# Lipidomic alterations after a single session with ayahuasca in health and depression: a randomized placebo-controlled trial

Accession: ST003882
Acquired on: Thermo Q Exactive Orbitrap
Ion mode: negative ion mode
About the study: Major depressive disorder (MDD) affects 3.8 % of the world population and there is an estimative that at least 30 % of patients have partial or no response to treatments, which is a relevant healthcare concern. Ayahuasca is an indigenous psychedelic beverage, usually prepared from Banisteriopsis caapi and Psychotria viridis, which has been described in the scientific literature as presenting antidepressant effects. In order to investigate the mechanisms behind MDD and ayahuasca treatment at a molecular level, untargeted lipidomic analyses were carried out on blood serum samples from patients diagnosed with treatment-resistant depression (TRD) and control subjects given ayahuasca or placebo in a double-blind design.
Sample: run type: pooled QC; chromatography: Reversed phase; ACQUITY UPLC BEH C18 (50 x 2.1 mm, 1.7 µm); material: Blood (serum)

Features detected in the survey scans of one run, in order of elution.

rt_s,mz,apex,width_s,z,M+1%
805,351.0160,3.4e5,15,-,-
805,462.9687,3.3e5,13,-,-
805,687.5712,3.3e5,9,-,-
805,188.9718,3.2e5,10,-,-
805,401.9995,3.1e5,14,-,-
805,380.0048,2.6e5,13,-,-
805,428.9639,2.2e5,6,-,-
805,362.0154,2.1e5,4,-,-
805,770.9910,1.9e5,6,-,-
806,519.0310,4.0e5,7,-,-
806,352.9777,3.4e5,6,-,-
806,193.9619,3.3e5,24,-,-
806,688.9884,3.0e5,14,-,-
806,206.9802,2.9e5,11,-,-
806,636.9746,2.9e5,10,-,-
806,395.9821,2.8e5,10,-,-
806,542.9915,4.6e5,6,-,-
806,363.0075,3.8e5,18,-,-
806,738.9589,3.8e5,9,-,-
806,219.9990,3.6e5,23,-,-
806,535.9556,3.1e5,7,-,-
806,232.9789,2.2e5,5,-,-
806,657.9568,2.0e5,9,-,-
806,264.1604,1.9e5,9,-,-
806,159.0148,1.8e5,12,-,-
806,346.9959,1.8e5,12,-,-
807,472.9688,4.5e5,12,-,-
807,554.9716,4.5e5,12,-,-
807,427.0020,4.4e5,12,-,-
807,552.9705,4.3e5,12,-,-
807,618.9770,4.1e5,14,-,-
807,361.9895,3.2e5,16,-,-
807,814.9445,2.9e5,11,-,-
807,617.9592,2.7e5,12,-,-
808,732.9427,4.4e5,7,-,-
808,425.0403,2.8e5,17,-,-
808,601.9754,1.9e5,5,-,-
808,640.9774,1.7e5,7,-,-
809,748.9197,3.5e5,9,-,-
809,450.1981,2.0e5,10,-,-
809,674.9157,1.9e5,4,-,-
809,503.0246,1.8e5,11,-,-
809,758.9582,1.8e5,7,-,-
809,652.9309,1.7e5,5,-,-
809,413.2186,1.7e5,7,-,-
809,301.1290,1.3e5,5,-,-
809,301.2020,1.2e5,8,-,-
809,536.9740,4.7e5,14,-,-
809,830.9212,3.3e5,10,-,-
809,367.0288,2.6e5,19,-,-
809,157.0355,2.5e5,25,-,-
809,351.9509,2.2e5,5,-,-
809,700.9802,2.1e5,6,-,-
810,779.9939,3.1e5,6,-,-
810,362.0151,2.8e5,10,-,-
810,423.1790,2.7e5,5,-,-
810,127.0398,2.4e5,5,-,-
810,493.3386,2.2e5,9,-,-
810,365.1371,1.8e5,13,-,-
810,419.2287,1.7e5,16,-,-
810,199.1338,1.5e5,4,-,-
811,377.9887,1.7e5,9,-,-
811,429.2492,1.6e5,13,-,-
811,371.1709,1.5e5,15,-,-
811,200.9498,1.4e5,12,-,-
812,409.1632,2.9e5,12,-,-
812,333.1553,2.5e5,14,-,-
812,502.0279,2.5e5,12,-,-
812,220.0106,2.3e5,13,-,-
812,445.2441,1.9e5,15,-,-
812,217.0200,3.5e5,17,-,-
812,359.2077,2.3e5,10,-,-
812,122.0328,1.9e5,7,-,-
812,347.1709,1.5e5,18,-,-
813,189.9795,2.8e5,24,-,-
813,387.2022,2.7e5,15,-,-
813,357.1918,2.4e5,15,-,-
813,173.0035,1.9e5,9,-,-
813,583.0293,1.9e5,11,-,-
813,287.1132,1.5e5,5,-,-
813,520.9963,1.3e5,9,-,-
814,221.9993,4.5e5,18,-,-
814,475.2546,2.3e5,12,-,-
814,243.1601,2.2e5,16,-,-
814,473.2754,2.0e5,19,-,-
814,149.0607,9.8e4,7,-,-
815,421.0507,2.3e5,8,-,-
815,197.0201,1.5e5,7,-,-
815,198.1134,1.4e5,14,-,-
815,125.8998,2.9e5,10,-,-
815,459.2597,2.4e5,16,-,-
815,403.1974,2.4e5,11,-,-
815,447.2600,2.1e5,9,-,-
815,552.2654,2.1e5,7,-,-
815,403.2336,2.0e5,10,-,-
815,636.9746,2.0e5,10,-,-
815,452.2134,2.0e5,12,-,-
815,363.2024,2.0e5,11,-,-
815,391.1972,1.9e5,13,-,-
815,517.3016,1.7e5,12,-,-
